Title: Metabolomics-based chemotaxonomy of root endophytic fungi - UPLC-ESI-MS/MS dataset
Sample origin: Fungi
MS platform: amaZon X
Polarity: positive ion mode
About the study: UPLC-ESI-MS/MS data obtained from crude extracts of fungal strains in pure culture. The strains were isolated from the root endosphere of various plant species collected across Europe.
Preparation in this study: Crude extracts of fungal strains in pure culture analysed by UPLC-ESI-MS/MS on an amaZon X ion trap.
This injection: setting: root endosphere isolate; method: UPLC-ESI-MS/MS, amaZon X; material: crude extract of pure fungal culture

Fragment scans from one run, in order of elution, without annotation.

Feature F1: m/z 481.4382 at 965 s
170.0841 6,
174.9568 6,
177.1326 6,
217.1185 14,
233.0641 6,
239.0714 28,
240.1566 8,
242.1569 7,
265.2250 16,
267.2088 8,
283.1461 100,
288.7723 5,
325.1450 16,
326.2552 6,
341.1205 6,
351.7748 6,
355.1758 99,
356.1624 12,
361.3443 10,
371.1118 10,
401.1338 12,
403.2392 6,
421.3818 7,
435.0622 12,
435.3221 18,
435.9971 7,
437.1811 10,
448.4414 16,
453.2244 9,
454.2988 7,
459.1443 7,
459.7525 19,
462.2093 17,
463.3223 20,
464.3405 22,
465.3227 66

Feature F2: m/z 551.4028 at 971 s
199.0675 41,
239.0696 26,
253.1314 23,
259.0121 19,
269.1581 19,
287.0529 19,
288.1080 27,
296.3480 21,
298.3630 75,
313.1354 26,
323.3667 100,
365.1432 27,
387.4306 21,
393.1455 37,
394.1558 23,
408.3941 25,
416.7726 23,
425.1453 98,
427.3030 22,
462.3942 30,
463.3658 74,
464.5606 21,
465.1857 100,
479.4702 29,
491.3979 33,
493.1452 31,
505.4516 21,
509.2162 20,
509.4055 21,
530.5612 20,
532.2868 49,
533.2183 57,
533.5148 25,
534.3368 26,
535.3265 39,
549.3912 46

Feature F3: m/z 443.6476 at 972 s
135.1152 16,
145.1105 14,
189.0013 14,
227.8032 15,
229.1995 17,
243.0689 13,
255.0805 13,
261.0457 100,
271.2134 25,
272.1323 13,
277.0562 23,
309.1937 31,
312.1978 14,
315.0981 35,
324.2960 14,
329.6790 25,
330.1387 14,
331.1011 15,
370.9813 14,
373.1489 13,
374.3165 14,
385.3301 49,
386.3277 14,
387.1749 31,
393.3031 15,
397.0712 14,
397.2655 54,
399.1971 41,
401.3041 24,
403.1185 26,
409.1447 18,
424.2333 17,
425.2564 48,
426.2859 23,
427.2288 87,
441.2568 33

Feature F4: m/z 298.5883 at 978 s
134.8353 59,
151.1389 28,
175.1150 25,
187.0193 15,
199.8971 48,
223.9479 2,
227.1048 3,
233.0531 19,
238.3025 15,
252.8341 34,
253.0585 38,
254.9792 2,
256.2321 100,
269.2396 16,
279.0530 61,
279.2797 39,
281.0533 26

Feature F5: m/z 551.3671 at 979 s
199.0856 38,
253.1218 18,
256.0777 17,
260.2040 18,
272.1709 16,
287.1720 28,
292.3660 25,
295.1979 51,
296.1232 16,
298.3037 99,
299.1908 22,
313.1693 34,
323.3421 58,
331.1338 18,
333.0845 18,
343.2569 31,
349.1982 19,
379.1742 18,
393.1367 40,
425.2351 81,
450.1300 16,
463.3621 100,
464.4145 17,
465.2639 88,
473.2141 25,
479.2887 17,
493.3090 20,
502.1781 19,
507.4246 22,
509.4097 90,
510.2966 25,
516.1940 17,
533.1908 89,
534.2037 34,
535.3362 20,
549.4095 22

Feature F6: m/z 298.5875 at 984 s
124.9912 49,
133.0194 30,
138.8966 77,
152.0505 100,
166.1460 37,
187.0217 46,
189.2395 22,
197.1140 22,
199.9282 80,
206.7709 54,
208.9588 27,
229.1153 55,
235.0812 11,
251.1153 65,
252.0843 48,
252.8051 61,
253.1342 43,
254.2711 100,
255.2407 82,
256.3032 81,
262.9911 46,
270.3065 96,
277.3036 78,
279.0833 20,
280.1493 45

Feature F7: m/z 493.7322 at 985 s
269.1177 11,
381.2343 100,
382.1870 18,
383.2178 3

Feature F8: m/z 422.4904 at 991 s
134.0802 62,
135.1450 4,
146.9857 3,
148.1122 18,
162.0783 3,
170.0232 4,
194.0607 4,
195.0777 6,
196.1103 5,
210.1522 3,
224.0897 3,
239.0567 2,
251.9729 2,
260.2261 4,
274.2050 2,
294.1982 5,
296.1823 14,
297.2110 2,
321.1608 6,
322.2352 7,
323.2126 3,
333.0920 3,
335.2516 2,
336.2660 100,
337.2347 49,
338.2402 6,
350.3102 6,
351.2546 8,
365.1539 2,
375.2447 2,
376.9335 5,
377.2939 6,
394.3204 2,
405.2655 3,
406.2662 2

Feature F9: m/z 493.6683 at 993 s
171.1151 4,
199.0180 6,
225.1158 4,
239.1684 5,
243.0575 9,
247.2234 4,
265.2802 4,
269.1249 25,
270.1743 7,
285.0967 6,
323.7900 8,
324.1463 3,
332.0530 6,
349.1707 4,
363.1018 3,
375.1806 4,
381.2451 100,
382.2556 39,
394.2313 4,
406.4190 4,
413.2325 5,
419.2007 5,
433.3588 5,
439.1221 8,
446.9253 4,
447.4105 8,
448.3460 9,
449.1979 4,
463.4886 5,
472.3287 8,
474.3823 5,
475.2645 7,
476.3270 6,
482.6787 4,
490.9543 6,
491.5457 4

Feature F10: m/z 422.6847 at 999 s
134.1053 36,
135.1129 4,
148.1331 8,
149.1873 2,
195.1530 4,
252.1571 2,
296.2334 12,
321.0610 2,
322.2715 10,
323.2718 2,
336.2951 100,
337.2444 40,
338.2191 8,
350.2181 11,
351.2617 6,
352.2609 3,
377.2042 3

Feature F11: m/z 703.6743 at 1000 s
283.0250 16,
285.1487 17,
350.1477 27,
364.2030 27,
365.1559 16,
419.1736 35,
421.1603 14,
477.2774 38,
485.3031 15,
498.2096 26,
503.2332 52,
531.3132 31,
549.3945 28,
559.4556 14,
563.0980 19,
565.8972 16,
569.3617 73,
570.2865 18,
577.2490 17,
579.4225 22,
591.3288 41,
592.3097 15,
634.4918 14,
634.9995 20,
635.4654 24,
656.4365 15,
656.7932 19,
659.3530 20,
667.5057 24,
670.4000 14,
683.5115 21,
684.4072 17,
685.3354 60,
686.2911 16,
690.5219 16,
701.3362 100

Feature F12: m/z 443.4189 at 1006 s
160.9987 15,
166.8968 14,
184.9690 18,
203.0817 17,
255.1269 21,
261.0918 100,
267.1461 16,
269.3357 14,
271.2198 27,
274.1474 19,
284.1588 22,
306.8662 25,
311.2760 43,
315.1495 22,
316.1415 22,
323.1294 30,
341.1863 16,
344.2160 19,
355.3664 16,
367.3657 20,
381.2833 22,
385.2458 41,
386.2835 20,
387.2422 16,
396.3688 19,
397.1300 33,
403.1836 21,
404.3261 21,
414.3621 21,
422.9622 24,
423.3995 25,
424.3727 36,
425.2650 84,
426.2775 18,
427.1012 39,
441.3910 38

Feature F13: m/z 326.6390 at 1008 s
186.2190 100,
187.1927 5,
199.0522 5,
208.9694 2,
225.1651 2,
230.1483 2,
242.2415 2,
308.1537 2

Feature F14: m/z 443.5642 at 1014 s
135.1456 22,
163.0217 12,
203.1650 13,
217.0688 15,
226.8402 16,
261.0964 100,
265.1058 27,
273.1154 24,
274.1158 14,
275.0411 18,
275.7612 17,
280.1387 18,
298.9608 18,
306.8557 23,
311.2524 22,
315.2004 49,
315.6904 28,
316.2415 16,
335.1368 12,
343.1155 11,
349.1473 13,
385.2788 22,
386.2365 28,
387.1710 16,
399.2197 37,
403.2392 25,
409.2482 13,
416.1469 13,
420.4604 19,
422.7094 31,
424.3338 13,
425.1251 25,
425.3199 22,
426.1793 28,
427.0569 15,
438.3654 15

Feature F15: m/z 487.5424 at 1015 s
200.0372 5,
229.1662 15,
244.0514 11,
256.1024 5,
261.1445 9,
264.0864 9,
265.1379 6,
287.0911 8,
290.1019 9,
305.0884 76,
306.1300 15,
315.1355 22,
326.2694 5,
349.1914 5,
352.6626 8,
359.1025 10,
365.2193 9,
367.3000 6,
371.2170 7,
429.2974 27,
431.1527 7,
439.3507 7,
441.3046 18,
443.3228 7,
445.2364 100,
446.3094 39,
448.2491 8,
467.1584 6,
468.3378 12,
469.0273 8,
469.2833 11,
470.1534 7,
470.4994 8,
471.2657 20,
472.1754 12,
485.3921 20

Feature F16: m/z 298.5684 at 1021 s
168.0532 71,
186.8655 85,
200.0529 53,
212.9800 5,
213.2417 55,
216.7716 24,
225.2084 18,
229.1203 28,
240.1156 55,
242.2095 51,
250.9262 18,
251.1800 91,
252.7702 10,
254.0840 38,
254.7716 30,
256.2094 36,
268.2716 43,
276.8902 18,
278.2096 65,
278.9465 92,
280.2908 100,
281.1145 36,
282.2705 23,
284.9577 17

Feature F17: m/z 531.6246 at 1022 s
260.2623 12,
275.1490 19,
283.1610 16,
309.1376 14,
342.2157 17,
343.3242 14,
349.1456 100,
350.2030 20,
353.2557 18,
359.0874 11,
375.2901 13,
389.0752 14,
404.3008 11,
411.2400 16,
413.2621 12,
445.1639 18,
455.4963 15,
463.1341 13,
469.3136 12,
473.2620 31,
474.2924 27,
483.3080 17,
484.3528 15,
485.3086 47,
486.2155 21,
487.1768 16,
487.3584 20,
489.3262 40,
500.0219 18,
512.3988 29,
513.1489 17,
513.3522 12,
514.2214 19,
515.2598 25,
526.4989 11,
529.3306 57

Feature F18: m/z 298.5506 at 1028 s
110.0215 13,
142.0536 73,
179.1154 36,
213.2094 87,
253.2092 64,
261.2718 100,
268.3023 13,
274.9276 48

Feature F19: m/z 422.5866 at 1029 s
134.0980 5,
146.9465 5,
148.1252 12,
162.1282 3,
195.0926 23,
221.1380 2,
239.1177 6,
252.2941 3,
295.1752 3,
296.0580 3,
297.1350 3,
319.1469 2,
321.1127 22,
322.2700 8,
323.1628 5,
336.2704 100,
337.2520 24,
338.2430 2,
341.1828 3,
349.2456 3,
350.2202 5,
351.2881 6,
364.3284 3,
375.1298 4,
376.9927 7,
377.2592 15,
378.3862 7,
379.2589 4,
381.3983 2,
382.2249 4,
385.1477 2,
386.2424 3,
404.2145 2,
405.3427 3

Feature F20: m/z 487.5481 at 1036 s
161.0955 8,
205.0914 9,
255.1954 12,
265.2683 8,
287.1467 10,
305.1392 70,
306.0656 12,
315.1277 27,
319.1064 9,
337.1602 9,
344.6785 10,
359.2657 8,
367.3153 16,
387.1398 13,
389.1976 9,
401.2229 9,
405.2138 13,
406.3568 11,
407.3055 10,
408.2728 8,
428.2718 10,
429.2455 25,
430.1774 11,
430.4907 9,
439.3539 8,
441.1523 20,
442.2797 12,
443.1691 12,
444.3679 16,
445.2384 100,
446.2533 35,
447.4080 15,
468.2477 9,
469.0946 14,
471.3805 8,
485.1982 9

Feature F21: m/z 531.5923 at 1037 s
189.1438 11,
282.1268 9,
349.1236 100,
350.2010 12,
356.2983 12,
357.0570 14,
361.2634 12,
388.2324 10,
391.2821 9,
403.3234 10,
411.3660 29,
413.3073 13,
417.1483 12,
420.0571 10,
451.2951 12,
472.3518 9,
473.2774 42,
473.4254 15,
474.3498 12,
475.3928 11,
482.3224 10,
484.2978 21,
485.2787 40,
487.1110 13,
487.3635 14,
488.2721 10,
489.2855 39,
490.1790 16,
491.2318 9,
497.2342 9,
512.2717 40,
513.4315 28,
514.1877 22,
515.3243 24,
516.2424 11,
529.4053 44

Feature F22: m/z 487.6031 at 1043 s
160.9597 8,
163.0266 7,
184.9768 8,
261.0287 11,
264.2048 12,
273.0529 9,
303.9592 7,
305.1518 100,
306.1348 17,
315.1205 26,
319.0150 7,
339.1075 13,
346.7102 7,
352.7375 7,
355.1848 9,
363.0989 9,
367.2945 12,
371.1196 12,
403.1358 7,
409.1939 11,
415.3748 8,
429.3210 33,
430.1390 8,
431.2025 10,
440.4246 15,
441.2488 34,
442.4312 11,
443.2563 16,
445.2468 99,
446.2206 21,
447.2060 11,
453.2615 10,
469.3482 28,
470.2562 17,
471.1085 12,
485.1984 7

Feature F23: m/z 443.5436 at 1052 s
166.9348 15,
203.1170 16,
211.2322 14,
217.0797 16,
261.0977 100,
266.0741 16,
271.0532 24,
286.9391 20,
294.3241 17,
303.1215 16,
306.7969 35,
309.2556 13,
310.2615 20,
311.1874 12,
313.2591 16,
317.1759 14,
341.0570 12,
345.1372 14,
350.1812 13,
350.7414 30,
356.3200 27,
357.2786 15,
367.8226 12,
379.2091 20,
382.3135 28,
383.2639 15,
385.3551 43,
387.2173 20,
397.2052 25,
398.2117 21,
399.2841 20,
402.2228 18,
424.3345 16,
425.1006 24,
425.3856 44,
436.8861 14

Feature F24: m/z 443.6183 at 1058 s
133.1380 26,
171.0799 30,
189.0145 30,
244.0815 53,
245.2510 36,
248.0714 29,
261.0909 100,
273.9740 32,
287.1115 40,
301.6781 29,
306.7631 65,
309.2262 37,
311.1750 25,
313.1256 42,
315.1303 98,
316.1722 41,
332.1155 26,
337.0282 30,
337.2289 27,
351.3691 26,
356.3318 31,
357.4080 30,
385.2111 26,
395.9493 32,
397.1478 72,
398.3147 35,
398.9775 55,
399.1821 34,
403.1526 41,
415.2875 30,
421.2880 39,
422.6985 34,
424.3039 47,
425.2252 52,
426.2546 37,
427.4204 34

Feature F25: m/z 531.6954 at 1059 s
195.0671 13,
261.2130 12,
347.1216 11,
349.1629 100,
364.8601 13,
383.2002 12,
389.7495 18,
411.2865 21,
419.9943 14,
443.0655 12,
451.7535 19,
458.2757 11,
467.3839 17,
469.2571 11,
473.5735 11,
480.3163 16,
482.2404 12,
482.9595 11,
483.8705 13,
484.8918 11,
485.4157 12,
486.1345 30,
489.2692 33,
489.9940 14,
490.2738 13,
508.5426 11,
509.9924 26,
510.9004 14,
511.4558 12,
512.4540 23,
513.3707 45,
514.3159 31,
515.2705 59,
517.4384 11,
519.5865 12,
529.4010 11

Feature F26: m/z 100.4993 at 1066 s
100.6082 100

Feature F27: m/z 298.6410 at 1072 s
185.1159 43,
198.9693 46,
218.1055 45,
247.2414 48,
273.8463 100,
274.8114 45,
275.8098 66,
279.1572 60,
284.1712 42,
285.0093 83,
287.9738 50

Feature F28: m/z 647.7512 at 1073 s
234.9923 11,
273.0759 3,
291.0840 17,
311.0225 3,
329.1892 12,
347.1693 18,
367.1887 4,
385.1873 33,
386.1862 10,
424.1912 3,
441.2794 100,
442.2838 25,
443.2553 3,
479.2678 5,
535.3159 6,
536.2047 4,
573.2733 3,
577.1935 3,
591.3861 48,
592.3557 18,
593.3683 5,
596.7076 5,
599.1364 3,
602.3574 4,
602.7159 3,
605.1514 3,
612.8070 3,
617.4919 3,
618.5002 5,
625.4883 3,
627.0549 3,
627.6146 3,
628.0272 3,
628.3665 4,
637.3006 4,
639.0634 3

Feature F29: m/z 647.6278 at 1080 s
235.0220 10,
273.0961 4,
274.0529 3,
291.0736 9,
329.1321 11,
347.1722 14,
348.1063 4,
364.1479 4,
367.1466 4,
385.2310 33,
386.2891 9,
423.1943 5,
441.2812 100,
442.2828 22,
443.2665 4,
481.1941 4,
535.2587 7,
543.2826 3,
591.3533 49,
592.3306 20,
593.4704 3,
600.3154 3,
601.6096 4,
607.0840 3,
614.9171 3,
617.3463 7,
618.1562 5,
619.0607 3,
619.2656 3,
626.7173 3,
627.2679 4,
627.7788 3,
629.1671 3,
630.4979 3,
632.4924 7,
633.1469 3

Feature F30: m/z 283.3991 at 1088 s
135.1126 8,
137.1143 7,
149.1259 11,
163.1534 10,
183.9889 100,
202.0103 81,
202.9796 72,
204.7771 8,
211.1462 9,
212.1528 8,
220.0028 8,
220.9562 21,
221.7993 9,
222.2242 9,
241.8588 28,
247.1863 36,
258.9296 11,
259.8581 36,
260.7207 13,
261.2020 12,
263.0710 9,
265.0256 20,
265.2467 21,
266.1723 18,
272.1263 7,
278.8848 19

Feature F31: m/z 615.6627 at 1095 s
302.3032 12,
333.3406 13,
337.2675 15,
355.2523 13,
411.4355 20,
429.3207 14,
505.3107 16,
515.2512 19,
516.8873 16,
517.3413 14,
523.4258 29,
530.3185 12,
534.2585 38,
535.3798 20,
536.2384 12,
541.4221 15,
544.4279 16,
545.0852 14,
553.8141 16,
567.7423 13,
576.2224 17,
592.2162 24,
592.6007 13,
593.7556 14,
594.5154 14,
595.4869 12,
595.8551 12,
596.4475 17,
596.9231 13,
597.3926 100,
597.5967 13,
598.3862 84,
598.9500 13,
601.6162 12,
605.5945 14,
613.2651 13

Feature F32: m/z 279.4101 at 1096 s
100.0496 13,
107.1043 20,
108.9704 15,
119.0947 13,
121.0968 24,
135.1238 14,
148.9278 19,
161.0706 15,
162.9872 17,
166.9546 15,
169.0891 11,
177.0524 39,
191.1052 31,
205.2003 14,
208.1193 100,
218.9208 23,
233.0405 15,
238.2490 13,
259.1820 15,
259.9324 15,
260.9030 14,
263.0591 22,
263.9460 12,
275.9801 28,
276.3332 12,
276.7345 38,
277.6948 12

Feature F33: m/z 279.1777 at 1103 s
122.1024 11,
135.1191 15,
145.1728 24,
149.0788 36,
153.1638 11,
163.0969 11,
169.0713 13,
173.0520 11,
177.0689 22,
178.0350 11,
191.0192 16,
205.1665 18,
208.0793 100,
209.0702 12,
210.0386 12,
217.0315 11,
219.0170 26,
233.0124 12,
240.7740 11,
255.8770 16,
259.0079 21,
259.8354 20,
260.0392 11,
260.9994 40,
274.8989 17,
275.9453 23,
276.3259 31,
276.8400 49

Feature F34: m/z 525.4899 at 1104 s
233.1677 7,
312.2094 10,
327.0768 9,
334.7366 8,
361.8326 8,
401.1921 14,
402.2232 9,
426.7211 8,
444.0186 28,
445.2898 100,
446.2539 34,
447.2321 19,
478.8066 14,
479.8547 13,
481.0831 7,
486.3468 7,
487.1589 7,
487.5035 7,
493.5186 9,
499.2262 7,
499.7291 8,
501.5352 15,
502.2471 11,
503.1857 9,
503.8489 9,
506.0052 17,
506.3230 8,
507.1269 8,
508.2993 8,
508.6665 8,
509.2481 9,
514.9251 21,
516.3155 7,
516.7415 9,
517.7183 9,
523.6660 7

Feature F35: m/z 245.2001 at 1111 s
115.9525 3,
120.0779 2,
147.1445 2,
170.9734 12,
172.9734 100,
184.0627 14,
184.9152 2,
187.0212 3,
195.9934 3,
198.0812 2,
199.0847 5,
201.9876 15,
203.0381 10,
214.8136 3,
217.1029 8,
218.0002 2,
219.9623 7,
220.9403 5,
221.8100 6,
224.9663 3,
226.0746 6,
226.9590 2,
228.9477 5,
235.0100 3,
235.9594 3,
242.7913 3

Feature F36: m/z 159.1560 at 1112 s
107.9576 8,
110.1073 7,
115.0387 34,
137.0217 6,
141.9442 48,
148.9904 9,
149.9284 100

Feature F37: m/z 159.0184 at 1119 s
102.1378 12,
113.0127 24,
115.0363 28,
133.9582 10,
141.9154 54,
148.1132 11,
148.9374 12,
149.9445 100

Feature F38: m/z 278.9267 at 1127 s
107.1056 13,
139.0540 11,
149.0816 33,
158.9898 10,
173.1389 13,
177.0439 18,
189.0531 17,
208.0930 100,
219.0197 41,
219.9561 12,
231.0846 11,
233.0609 18,
233.8567 14,
235.9711 11,
249.0648 13,
251.2059 11,
253.8147 16,
259.1248 21,
267.8036 13,
276.0399 53,
276.8277 48,
277.1100 37

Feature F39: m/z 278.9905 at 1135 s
121.1587 31,
131.0645 16,
149.1115 26,
167.0405 14,
173.0802 19,
191.0528 27,
201.1471 17,
207.0941 22,
208.0998 100,
209.0842 18,
215.0112 29,
216.9562 15,
219.0043 76,
220.0724 25,
233.0470 47,
237.1715 15,
240.8928 14,
249.0239 16,
252.8653 14,
253.8524 24,
256.7310 17,
257.9268 42,
258.9406 21,
259.1570 33,
259.8779 14,
264.0883 46,
265.8687 18,
271.0845 16,
275.9474 53,
276.3369 37,
276.8182 91,
277.0349 41,
277.3253 16

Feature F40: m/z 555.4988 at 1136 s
327.2658 36,
426.8344 40,
455.1600 79,
457.0950 51,
479.7347 46,
489.2043 47,
494.2202 61,
494.8264 52,
496.8401 42,
500.0270 37,
503.2014 40,
507.8198 63,
508.2005 63,
508.7385 76,
509.0351 37,
509.2213 44,
509.7650 100,
510.6841 63,
511.0492 58,
518.2292 39,
524.1066 48,
524.7904 39,
525.3400 63,
528.0591 75,
529.0061 56,
529.3609 41,
531.7751 57,
532.2438 37,
532.5568 40,
533.3296 88,
535.6340 44,
536.2733 57,
537.1869 48,
538.0624 44,
542.3400 45,
543.7057 40
